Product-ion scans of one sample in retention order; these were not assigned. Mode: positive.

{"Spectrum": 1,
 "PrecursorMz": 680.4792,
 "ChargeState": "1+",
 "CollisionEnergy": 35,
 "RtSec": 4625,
 "mz": [320.394, 395.307, 425.020, 497.203, 538.123, 551.414, 562.858, 567.251, 589.138, 599.217, 603.719, 620.507, 636.081, 637.994, 638.854, 645.148, 657.437, 662.414, 663.316, 665.561, 668.982, 670.968],
 "ab": [137, 201, 375, 222, 165, 140, 134, 189, 135, 176, 131, 145, 131, 185, 128, 187, 161, 1000, 189, 222, 170, 283]}

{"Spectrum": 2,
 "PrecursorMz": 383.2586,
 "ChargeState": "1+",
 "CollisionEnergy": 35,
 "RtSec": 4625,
 "mz": [211.102, 310.996, 323.305, 325.316, 327.213, 337.275, 342.115, 365.298, 372.993, 374.341],
 "ab": [21, 33, 42, 78, 109, 37, 40, 1000, 25, 24]}

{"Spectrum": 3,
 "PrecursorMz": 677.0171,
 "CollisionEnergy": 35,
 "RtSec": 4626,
 "mz": [309.279, 349.020, 357.392, 511.342, 530.681, 561.637, 565.835, 589.245, 607.149, 617.677, 619.473, 629.513, 631.304, 635.814, 639.964, 641.423, 645.187, 654.488, 658.367, 659.394, 667.408, 669.073],
 "ab": [121, 74, 74, 74, 96, 84, 156, 77, 109, 100, 135, 81, 77, 89, 74, 253, 294, 174, 771, 1000, 257, 102]}

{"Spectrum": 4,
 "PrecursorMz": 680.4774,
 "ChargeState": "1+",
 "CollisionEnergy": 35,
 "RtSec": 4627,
 "mz": [361.213, 391.341, 427.681, 439.370, 442.198, 464.456, 483.510, 493.291, 551.448, 554.139, 595.796, 622.937, 626.799, 635.451, 639.329, 644.667, 649.285, 651.348, 658.016, 660.270, 662.439, 663.379],
 "ab": [161, 159, 205, 317, 204, 169, 166, 170, 197, 325, 283, 488, 278, 434, 220, 554, 211, 338, 737, 254, 177, 1000]}

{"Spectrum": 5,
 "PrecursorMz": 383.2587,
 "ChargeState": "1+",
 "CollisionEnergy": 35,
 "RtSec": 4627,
 "mz": [139.080, 237.197, 309.265, 323.262, 325.343, 327.080, 336.917, 339.122, 341.678, 342.306, 347.036, 365.350, 374.220],
 "ab": [25, 24, 23, 34, 60, 108, 38, 30, 66, 46, 40, 1000, 40]}

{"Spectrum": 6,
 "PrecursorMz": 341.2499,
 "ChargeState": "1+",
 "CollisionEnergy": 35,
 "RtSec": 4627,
 "mz": [109.099, 121.138, 123.165, 135.077, 149.088, 161.026, 173.044, 189.231, 245.191, 247.221, 300.174, 301.083, 306.364, 323.297, 324.349],
 "ab": [25, 38, 24, 49, 39, 39, 32, 21, 24, 43, 41, 39, 23, 821, 1000]}

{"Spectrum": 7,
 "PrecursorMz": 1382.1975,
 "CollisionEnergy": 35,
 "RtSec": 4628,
 "mz": [1336.120, 1341.017, 1365.800, 1373.411],
 "ab": [685, 1000, 482, 346]}

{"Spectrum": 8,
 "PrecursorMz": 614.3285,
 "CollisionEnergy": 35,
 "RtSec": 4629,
 "mz": [269.107, 359.028, 391.438, 412.400, 458.521, 465.267, 467.001, 554.663, 555.451, 561.687, 567.851, 572.789, 578.152, 581.642, 587.834, 590.463, 595.450, 596.377, 599.023, 602.437, 604.056, 605.666],
 "ab": [268, 172, 262, 215, 138, 145, 219, 198, 236, 200, 352, 205, 152, 189, 144, 165, 716, 1000, 143, 238, 130, 138]}

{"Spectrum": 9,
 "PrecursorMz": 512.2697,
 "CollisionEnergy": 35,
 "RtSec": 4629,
 "mz": [293.269, 314.389, 322.231, 354.278, 380.168, 382.031, 389.360, 394.409, 412.932, 435.847, 437.515, 445.076, 466.081, 469.265, 470.903, 494.018, 494.975, 495.577, 499.828, 501.713, 502.816, 503.910],
 "ab": [174, 332, 367, 153, 256, 186, 170, 457, 164, 236, 167, 223, 352, 347, 253, 1000, 597, 282, 305, 175, 226, 517]}

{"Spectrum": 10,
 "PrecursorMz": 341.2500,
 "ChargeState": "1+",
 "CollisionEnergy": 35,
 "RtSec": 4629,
 "mz": [106.951, 109.019, 121.091, 135.014, 146.934, 149.067, 175.179, 217.191, 247.258, 248.151, 306.188, 314.224, 323.288, 324.284],
 "ab": [20, 20, 43, 53, 25, 29, 23, 23, 41, 46, 22, 85, 665, 1000]}

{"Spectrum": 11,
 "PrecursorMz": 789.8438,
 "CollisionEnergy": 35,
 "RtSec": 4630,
 "mz": [357.766, 419.367, 446.391, 459.530, 460.373, 488.529, 492.328, 541.670, 663.538, 668.168, 699.408, 700.430, 728.359, 733.904, 751.685, 753.427, 754.251, 759.848, 771.484, 772.369, 773.048, 780.652],
 "ab": [160, 120, 72, 216, 106, 137, 76, 62, 190, 151, 110, 166, 227, 61, 152, 160, 143, 170, 1000, 848, 312, 143]}

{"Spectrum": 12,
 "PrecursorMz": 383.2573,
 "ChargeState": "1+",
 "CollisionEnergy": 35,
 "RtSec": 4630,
 "mz": [195.126, 210.992, 253.127, 294.903, 325.274, 327.158, 328.221, 337.121, 340.347, 341.836, 355.340, 359.857, 363.404, 364.690, 365.341],
 "ab": [34, 31, 25, 57, 39, 189, 28, 53, 29, 84, 48, 50, 22, 140, 1000]}

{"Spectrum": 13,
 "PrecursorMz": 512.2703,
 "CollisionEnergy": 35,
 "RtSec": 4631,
 "mz": [156.068, 181.120, 217.109, 250.239, 372.006, 380.133, 403.051, 424.176, 428.098, 430.186, 435.867, 440.363, 456.541, 466.482, 471.129, 476.117, 484.697, 489.655, 492.416, 493.433, 494.320, 503.140],
 "ab": [116, 153, 155, 123, 103, 159, 108, 158, 124, 94, 130, 236, 93, 97, 146, 151, 108, 283, 125, 414, 1000, 255]}

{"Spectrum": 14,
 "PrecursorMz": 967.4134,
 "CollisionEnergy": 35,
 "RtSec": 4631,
 "mz": [639.389, 727.687, 764.352, 837.352, 869.213, 875.290, 897.926, 921.082, 933.380, 938.973, 949.268, 952.122, 957.231, 959.232],
 "ab": [165, 108, 132, 236, 386, 451, 238, 619, 538, 227, 1000, 288, 92, 313]}

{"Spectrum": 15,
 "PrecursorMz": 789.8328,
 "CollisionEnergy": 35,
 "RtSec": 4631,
 "mz": [234.825, 277.276, 341.139, 353.371, 504.817, 506.456, 507.486, 555.375, 684.175, 689.346, 711.396, 726.645, 731.120, 732.953, 735.975, 743.714, 753.501, 754.294, 757.630, 771.356, 772.252, 784.500],
 "ab": [107, 111, 109, 143, 170, 104, 149, 128, 189, 255, 192, 183, 104, 225, 275, 240, 146, 140, 292, 947, 1000, 199]}

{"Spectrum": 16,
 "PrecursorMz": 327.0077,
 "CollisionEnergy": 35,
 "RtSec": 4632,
 "mz": [97.032, 123.074, 128.975, 130.983, 141.063, 143.027, 154.994, 169.103, 171.119, 175.026, 183.068, 213.155, 227.077, 233.097, 249.049, 250.892, 269.310, 270.101, 281.261, 291.258, 299.240, 308.786],
 "ab": [68, 61, 153, 62, 60, 98, 116, 84, 58, 185, 63, 183, 183, 58, 281, 1000, 89, 217, 118, 204, 64, 536]}

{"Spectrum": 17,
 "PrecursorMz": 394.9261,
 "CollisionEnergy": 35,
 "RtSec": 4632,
 "mz": [223.225, 251.190, 274.123, 279.313, 281.259, 292.361, 294.842, 301.265, 319.390, 335.364, 348.411, 349.215, 364.751, 376.262, 377.369],
 "ab": [22, 23, 21, 29, 21, 29, 33, 21, 27, 64, 105, 35, 24, 185, 1000]}

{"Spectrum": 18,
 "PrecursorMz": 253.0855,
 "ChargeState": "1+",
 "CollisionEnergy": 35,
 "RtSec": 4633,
 "mz": [102.999, 121.052, 123.074, 129.062, 150.990, 152.016, 155.120, 167.174, 174.893, 183.092, 185.094, 196.947, 208.844, 224.239, 225.150, 235.082, 238.125, 239.143],
 "ab": [34, 21, 33, 90, 1000, 68, 25, 22, 60, 21, 24, 61, 46, 29, 89, 109, 52, 23]}

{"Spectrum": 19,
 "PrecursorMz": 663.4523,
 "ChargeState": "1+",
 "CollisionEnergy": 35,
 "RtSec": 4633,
 "mz": [495.396, 551.366, 606.823, 607.486, 645.302],
 "ab": [76, 480, 69, 1000, 35]}

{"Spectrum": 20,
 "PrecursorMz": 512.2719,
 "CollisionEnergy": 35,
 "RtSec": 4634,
 "mz": [197.224, 200.888, 294.882, 325.280, 326.295, 342.208, 346.321, 349.254, 372.765, 380.233, 381.448, 399.119, 426.666, 435.226, 453.418, 468.184, 471.032, 476.267, 477.227, 494.253, 495.207, 503.836],
 "ab": [100, 143, 93, 192, 83, 168, 86, 123, 180, 119, 139, 106, 92, 103, 126, 152, 100, 176, 322, 1000, 132, 128]}

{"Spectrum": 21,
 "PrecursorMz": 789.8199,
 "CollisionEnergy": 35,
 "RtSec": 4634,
 "mz": [270.086, 276.066, 309.200, 354.124, 431.228, 491.924, 536.286, 625.920, 647.465, 648.598, 690.156, 699.357, 701.473, 706.344, 743.249, 743.982, 751.688, 757.549, 770.171, 771.359, 772.428, 787.699],
 "ab": [127, 75, 66, 81, 105, 176, 90, 135, 66, 131, 293, 156, 171, 140, 62, 74, 293, 207, 255, 299, 1000, 86]}

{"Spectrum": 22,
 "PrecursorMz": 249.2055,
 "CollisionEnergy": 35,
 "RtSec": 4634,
 "mz": [94.880, 114.958, 117.047, 123.012, 135.014, 173.039, 193.164, 203.110, 207.921, 220.930, 231.161, 240.813],
 "ab": [57, 363, 88, 24, 30, 1000, 36, 31, 110, 29, 172, 41]}

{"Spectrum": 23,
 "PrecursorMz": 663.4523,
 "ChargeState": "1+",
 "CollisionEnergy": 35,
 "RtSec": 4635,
 "mz": [495.419, 551.359, 607.387],
 "ab": [63, 501, 1000]}

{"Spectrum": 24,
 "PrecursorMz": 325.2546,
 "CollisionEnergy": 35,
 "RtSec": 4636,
 "mz": [95.048, 109.054, 123.027, 157.147, 169.001, 171.033, 185.032, 195.174, 209.063, 210.974, 211.955, 225.056, 247.197, 267.133, 269.187, 307.295],
 "ab": [22, 26, 24, 34, 25, 48, 23, 21, 28, 23, 23, 40, 105, 26, 1000, 366]}

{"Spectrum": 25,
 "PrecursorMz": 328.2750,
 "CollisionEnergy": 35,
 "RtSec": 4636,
 "mz": [95.048, 97.052, 129.163, 130.900, 142.950, 155.108, 169.187, 213.021, 214.180, 227.027, 228.226, 234.151, 250.214, 252.031, 268.255, 282.173, 309.360, 310.276, 311.356],
 "ab": [25, 23, 27, 21, 32, 31, 22, 20, 53, 53, 44, 23, 64, 80, 37, 78, 185, 1000, 39]}

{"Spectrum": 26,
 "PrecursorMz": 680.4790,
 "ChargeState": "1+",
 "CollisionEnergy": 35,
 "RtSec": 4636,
 "mz": [293.339, 331.228, 365.290, 377.305, 427.418, 437.471, 469.524, 548.884, 556.098, 568.482, 579.448, 590.306, 593.333, 622.715, 623.571, 638.813, 645.601, 646.237, 658.041, 659.067, 663.293, 664.436],
 "ab": [171, 102, 157, 109, 124, 218, 131, 92, 208, 155, 240, 105, 136, 85, 174, 115, 125, 181, 151, 163, 1000, 391]}

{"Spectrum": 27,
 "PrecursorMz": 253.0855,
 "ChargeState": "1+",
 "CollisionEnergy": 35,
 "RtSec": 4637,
 "mz": [102.967, 128.993, 130.049, 147.108, 151.090, 152.014, 165.041, 167.053, 174.978, 177.015, 197.162, 198.218, 207.239, 217.152, 225.257, 235.279, 238.047, 250.979],
 "ab": [22, 93, 33, 43, 1000, 26, 35, 38, 31, 61, 45, 31, 47, 43, 70, 120, 212, 25]}

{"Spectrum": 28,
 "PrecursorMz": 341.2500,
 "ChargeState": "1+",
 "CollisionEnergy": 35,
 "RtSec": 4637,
 "mz": [109.005, 121.095, 135.034, 149.121, 160.941, 217.177, 231.215, 247.209, 305.249, 323.251],
 "ab": [22, 29, 44, 30, 23, 28, 23, 45, 22, 1000]}

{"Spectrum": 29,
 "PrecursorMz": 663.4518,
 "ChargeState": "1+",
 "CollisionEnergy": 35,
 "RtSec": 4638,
 "mz": [495.403, 551.320, 607.414, 645.641],
 "ab": [63, 471, 1000, 33]}

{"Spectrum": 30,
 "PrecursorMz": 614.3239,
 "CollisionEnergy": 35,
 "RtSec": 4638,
 "mz": [287.275, 309.020, 335.346, 383.127, 395.394, 413.202, 418.278, 422.987, 449.017, 481.870, 516.034, 522.608, 533.832, 536.850, 554.468, 555.431, 567.716, 578.414, 594.738, 595.569, 596.282, 604.700],
 "ab": [162, 160, 518, 176, 348, 207, 145, 221, 325, 218, 293, 198, 224, 385, 164, 286, 359, 198, 172, 475, 1000, 413]}

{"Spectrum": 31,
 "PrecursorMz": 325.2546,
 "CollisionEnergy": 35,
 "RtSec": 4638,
 "mz": [95.012, 109.020, 122.966, 135.068, 151.142, 169.171, 171.053, 197.077, 211.101, 225.192, 247.268, 268.190, 269.203, 279.206, 283.258, 306.688, 307.298],
 "ab": [40, 30, 37, 21, 21, 28, 35, 26, 34, 28, 77, 274, 1000, 27, 27, 48, 289]}

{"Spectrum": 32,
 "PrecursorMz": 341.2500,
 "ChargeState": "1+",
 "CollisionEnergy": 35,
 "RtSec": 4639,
 "mz": [108.955, 121.105, 135.082, 231.235, 245.238, 247.275, 305.266, 323.261],
 "ab": [23, 34, 45, 21, 25, 60, 37, 1000]}

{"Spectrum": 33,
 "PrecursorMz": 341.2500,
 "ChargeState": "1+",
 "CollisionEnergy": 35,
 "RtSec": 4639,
 "mz": [307.351, 325.327],
 "ab": [43, 1000]}

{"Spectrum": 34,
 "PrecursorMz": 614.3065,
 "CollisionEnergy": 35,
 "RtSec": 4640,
 "mz": [207.032, 367.032, 371.341, 385.445, 393.728, 397.248, 398.312, 409.489, 439.389, 443.393, 452.658, 490.742, 532.484, 533.648, 553.704, 554.534, 573.339, 591.654, 595.407, 596.224, 597.351, 605.217],
 "ab": [294, 224, 187, 258, 222, 309, 186, 169, 125, 186, 154, 255, 371, 178, 358, 147, 147, 245, 516, 1000, 128, 412]}

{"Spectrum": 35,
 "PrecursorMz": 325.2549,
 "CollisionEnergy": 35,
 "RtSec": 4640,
 "mz": [95.103, 109.112, 123.113, 135.124, 151.094, 157.073, 169.037, 170.949, 195.199, 211.092, 213.118, 225.227, 247.289, 255.201, 268.154, 269.176, 279.184, 307.280],
 "ab": [33, 32, 27, 21, 24, 38, 27, 22, 22, 29, 30, 28, 117, 22, 347, 1000, 21, 344]}

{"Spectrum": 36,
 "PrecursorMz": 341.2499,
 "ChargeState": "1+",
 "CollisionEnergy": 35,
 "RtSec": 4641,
 "mz": [108.999, 121.059, 135.078, 147.062, 149.095, 161.108, 247.191, 305.312, 323.250],
 "ab": [25, 40, 41, 23, 23, 22, 54, 24, 1000]}

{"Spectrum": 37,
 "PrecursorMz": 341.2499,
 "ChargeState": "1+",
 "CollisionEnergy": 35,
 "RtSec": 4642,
 "mz": [325.290],
 "ab": [1000]}

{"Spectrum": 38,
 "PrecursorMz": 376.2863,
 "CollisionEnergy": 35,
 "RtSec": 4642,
 "mz": [209.041, 217.108, 231.975, 241.177, 257.189, 263.143, 293.303, 298.045, 302.223, 308.139, 327.335, 330.736, 331.351, 332.291, 335.036, 340.146, 341.308, 348.740, 353.204, 357.789, 359.246, 367.149],
 "ab": [417, 104, 119, 103, 90, 100, 299, 100, 652, 174, 128, 350, 187, 112, 617, 113, 1000, 145, 156, 485, 896, 431]}

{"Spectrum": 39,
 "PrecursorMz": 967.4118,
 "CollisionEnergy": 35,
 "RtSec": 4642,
 "mz": [314.284, 366.993, 497.456, 636.709, 639.544, 685.304, 713.749, 729.892, 753.566, 759.767, 881.942, 883.743, 903.204, 908.927, 922.336, 947.884, 949.280, 950.265],
 "ab": [224, 164, 419, 435, 200, 322, 81, 238, 392, 288, 635, 194, 213, 314, 562, 579, 1000, 784]}

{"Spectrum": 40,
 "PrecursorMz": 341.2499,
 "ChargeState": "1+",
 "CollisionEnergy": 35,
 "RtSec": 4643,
 "mz": [307.278, 324.379, 325.287],
 "ab": [34, 104, 1000]}

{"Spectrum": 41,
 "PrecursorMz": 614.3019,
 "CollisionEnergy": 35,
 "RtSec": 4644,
 "mz": [283.237, 290.307, 363.805, 395.912, 481.068, 497.565, 518.368, 537.040, 539.442, 553.524, 555.399, 567.592, 568.356, 572.588, 579.128, 581.550, 583.534, 595.868, 596.581, 597.518, 604.984, 611.301],
 "ab": [98, 85, 109, 100, 115, 95, 99, 110, 121, 175, 164, 187, 237, 160, 179, 94, 179, 1000, 313, 99, 233, 91]}

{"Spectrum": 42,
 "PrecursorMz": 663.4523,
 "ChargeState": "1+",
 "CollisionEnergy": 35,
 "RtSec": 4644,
 "mz": [495.376, 496.450, 551.378, 552.303, 606.739, 607.426, 608.514, 624.086, 645.742, 646.608],
 "ab": [60, 88, 331, 462, 57, 933, 1000, 24, 27, 44]}

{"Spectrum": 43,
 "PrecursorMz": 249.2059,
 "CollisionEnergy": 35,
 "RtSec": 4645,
 "mz": [80.968, 95.020, 100.898, 109.008, 115.085, 116.948, 123.114, 162.950, 164.825, 173.126, 174.800, 178.902, 189.162, 191.082, 193.178, 203.110, 208.115, 213.149, 221.014, 225.051, 229.043, 230.973],
 "ab": [34, 37, 74, 40, 303, 210, 36, 28, 36, 1000, 112, 28, 39, 91, 57, 47, 119, 46, 81, 25, 34, 140]}

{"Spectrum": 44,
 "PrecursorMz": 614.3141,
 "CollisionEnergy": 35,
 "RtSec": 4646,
 "mz": [283.135, 305.905, 394.701, 437.329, 463.998, 481.167, 484.410, 509.656, 554.135, 554.771, 555.587, 566.084, 568.197, 577.056, 578.229, 582.348, 586.944, 595.586, 596.545, 598.453, 605.052, 607.236],
 "ab": [163, 173, 189, 321, 165, 163, 200, 604, 192, 295, 372, 399, 738, 260, 184, 236, 206, 915, 1000, 223, 404, 236]}

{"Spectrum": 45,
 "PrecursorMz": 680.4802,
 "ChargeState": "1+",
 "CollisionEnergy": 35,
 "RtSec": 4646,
 "mz": [220.789, 301.345, 336.404, 404.395, 441.541, 452.981, 455.660, 487.162, 544.939, 581.469, 593.491, 607.917, 616.134, 631.458, 634.304, 641.497, 644.382, 661.893, 662.565, 663.228, 665.526, 671.896],
 "ab": [189, 434, 185, 202, 271, 251, 355, 227, 409, 171, 179, 543, 345, 330, 221, 596, 271, 1000, 576, 178, 437, 372]}

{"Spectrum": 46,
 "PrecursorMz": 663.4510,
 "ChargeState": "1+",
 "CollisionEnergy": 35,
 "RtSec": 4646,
 "mz": [495.261, 496.341, 551.275, 552.306, 603.583, 607.394, 608.454, 646.038, 646.715, 647.811],
 "ab": [28, 42, 377, 461, 23, 1000, 991, 73, 43, 23]}

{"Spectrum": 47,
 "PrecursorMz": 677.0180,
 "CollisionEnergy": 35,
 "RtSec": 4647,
 "mz": [332.285, 337.266, 347.240, 361.307, 364.815, 495.867, 505.557, 581.784, 590.958, 605.464, 619.666, 621.797, 630.731, 635.735, 640.816, 644.767, 646.698, 648.484, 649.497, 658.356, 659.625, 661.237],
 "ab": [284, 172, 236, 368, 604, 245, 196, 340, 249, 272, 212, 143, 837, 144, 167, 724, 701, 353, 297, 1000, 260, 356]}

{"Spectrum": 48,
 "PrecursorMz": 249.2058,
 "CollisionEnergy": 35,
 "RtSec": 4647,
 "mz": [101.130, 109.138, 114.898, 116.890, 123.147, 133.057, 149.032, 173.055, 174.858, 193.180, 203.179, 205.110, 207.067, 208.152, 213.195, 221.267, 225.944, 231.120],
 "ab": [38, 40, 447, 97, 21, 30, 41, 1000, 112, 63, 54, 36, 46, 109, 24, 20, 41, 253]}

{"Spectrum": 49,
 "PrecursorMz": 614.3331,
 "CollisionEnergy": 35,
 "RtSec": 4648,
 "mz": [250.921, 286.927, 364.424, 381.211, 386.304, 401.131, 471.254, 482.130, 525.302, 547.752, 555.376, 560.309, 564.428, 566.680, 568.255, 582.006, 590.325, 591.446, 595.425, 596.248, 597.200, 605.443],
 "ab": [77, 89, 90, 105, 112, 100, 216, 83, 92, 70, 88, 223, 224, 109, 161, 156, 333, 121, 1000, 509, 554, 80]}

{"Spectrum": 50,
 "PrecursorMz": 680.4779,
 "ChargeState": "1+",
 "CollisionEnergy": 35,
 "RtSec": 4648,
 "mz": [247.009, 305.038, 378.716, 426.292, 509.565, 567.187, 598.373, 623.581, 624.473, 633.516, 634.154, 634.769, 635.470, 636.475, 639.569, 643.090, 645.196, 650.040, 653.057, 657.635, 661.865, 662.604],
 "ab": [198, 234, 316, 220, 254, 229, 525, 281, 451, 204, 682, 739, 297, 259, 322, 645, 311, 566, 300, 451, 1000, 708]}

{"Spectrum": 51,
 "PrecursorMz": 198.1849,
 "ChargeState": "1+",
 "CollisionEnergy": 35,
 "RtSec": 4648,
 "mz": [66.950, 69.001, 72.086, 78.941, 81.007, 82.950, 85.947, 93.007, 95.031, 97.004, 100.014, 106.981, 109.011, 111.045, 114.092, 121.031, 124.993, 128.055, 135.032, 156.019, 156.911, 180.122],
 "ab": [175, 458, 183, 192, 446, 1000, 116, 360, 499, 901, 289, 463, 90, 254, 233, 415, 244, 299, 83, 126, 116, 242]}

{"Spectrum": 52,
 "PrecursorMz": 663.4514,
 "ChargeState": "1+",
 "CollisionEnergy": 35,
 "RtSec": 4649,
 "mz": [496.522, 551.433, 552.348, 607.354, 608.408, 632.509, 646.098],
 "ab": [29, 537, 437, 756, 1000, 22, 85]}

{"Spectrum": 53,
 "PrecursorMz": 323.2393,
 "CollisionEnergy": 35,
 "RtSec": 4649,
 "mz": [105.079, 106.962, 121.071, 123.095, 137.100, 149.087, 156.853, 163.175, 169.024, 183.054, 205.147, 235.144, 245.174, 247.288, 263.195, 265.229, 268.094, 277.142, 279.113, 305.171, 306.189, 308.185],
 "ab": [183, 106, 286, 132, 121, 186, 133, 150, 234, 284, 106, 124, 404, 357, 109, 249, 230, 122, 120, 1000, 147, 279]}

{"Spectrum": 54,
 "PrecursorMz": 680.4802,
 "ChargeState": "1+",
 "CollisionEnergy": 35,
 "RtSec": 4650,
 "mz": [349.855, 438.496, 443.312, 455.380, 485.560, 538.082, 571.254, 592.509, 602.435, 606.330, 607.554, 617.068, 621.644, 634.524, 639.829, 641.459, 644.487, 657.514, 661.949, 663.285, 668.313, 671.248],
 "ab": [123, 89, 185, 99, 112, 129, 142, 172, 122, 235, 147, 263, 270, 194, 109, 225, 306, 111, 1000, 652, 119, 237]}

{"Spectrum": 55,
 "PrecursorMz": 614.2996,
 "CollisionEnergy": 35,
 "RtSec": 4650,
 "mz": [264.971, 361.162, 412.281, 426.026, 444.410, 450.468, 469.440, 483.497, 515.569, 526.158, 539.073, 550.737, 553.501, 567.559, 575.876, 583.799, 586.898, 587.849, 595.544, 596.328, 597.319, 604.385],
 "ab": [255, 251, 307, 276, 259, 355, 222, 231, 208, 357, 509, 542, 1000, 763, 299, 211, 253, 436, 558, 973, 790, 333]}

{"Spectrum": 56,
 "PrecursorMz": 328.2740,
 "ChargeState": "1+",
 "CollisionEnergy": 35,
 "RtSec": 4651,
 "mz": [129.150, 130.956, 143.148, 148.018, 199.190, 213.217, 227.183, 228.125, 233.872, 249.193, 250.300, 251.121, 252.033, 268.113, 281.294, 282.228, 287.035, 292.201, 300.190, 309.352, 310.272, 311.273],
 "ab": [30, 20, 42, 26, 26, 27, 32, 35, 23, 58, 56, 22, 41, 28, 29, 37, 43, 40, 21, 124, 1000, 131]}

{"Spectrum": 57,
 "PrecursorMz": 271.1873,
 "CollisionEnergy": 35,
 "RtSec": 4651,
 "mz": [96.905, 121.041, 123.002, 128.869, 143.112, 147.040, 154.961, 156.993, 171.031, 193.219, 197.181, 214.193, 225.102, 230.203, 235.151, 253.234, 254.287, 261.762],
 "ab": [25, 21, 24, 30, 67, 27, 32, 98, 47, 82, 36, 27, 30, 22, 59, 1000, 47, 41]}

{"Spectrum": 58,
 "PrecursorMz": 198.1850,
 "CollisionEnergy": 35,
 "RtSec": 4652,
 "mz": [67.053, 69.001, 71.979, 78.976, 81.011, 82.922, 86.034, 92.974, 94.981, 97.033, 100.037, 106.976, 109.113, 111.063, 114.058, 121.061, 124.988, 128.133, 156.080, 156.998, 163.119, 180.183],
 "ab": [137, 516, 172, 239, 422, 994, 259, 484, 471, 1000, 247, 550, 184, 341, 323, 644, 230, 381, 161, 167, 227, 224]}

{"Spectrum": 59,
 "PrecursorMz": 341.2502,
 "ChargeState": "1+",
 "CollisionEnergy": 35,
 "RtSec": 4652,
 "mz": [120.992, 135.132, 149.134, 161.116, 173.067, 175.045, 231.199, 247.165, 248.193, 300.944, 306.221, 323.298, 324.262],
 "ab": [34, 42, 26, 33, 24, 29, 22, 48, 36, 34, 31, 649, 1000]}

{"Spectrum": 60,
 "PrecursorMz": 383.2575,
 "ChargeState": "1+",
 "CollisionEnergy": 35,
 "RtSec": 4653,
 "mz": [211.231, 239.099, 267.252, 283.232, 297.198, 305.204, 309.138, 311.278, 325.247, 327.171, 341.397, 342.015, 365.319],
 "ab": [32, 22, 41, 24, 20, 32, 34, 26, 31, 80, 24, 158, 1000]}

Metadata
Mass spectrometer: LTQ-FT (Thermo Fisher Scientific)
This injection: blank or medium control
Study: LC-MS analysis of parsley
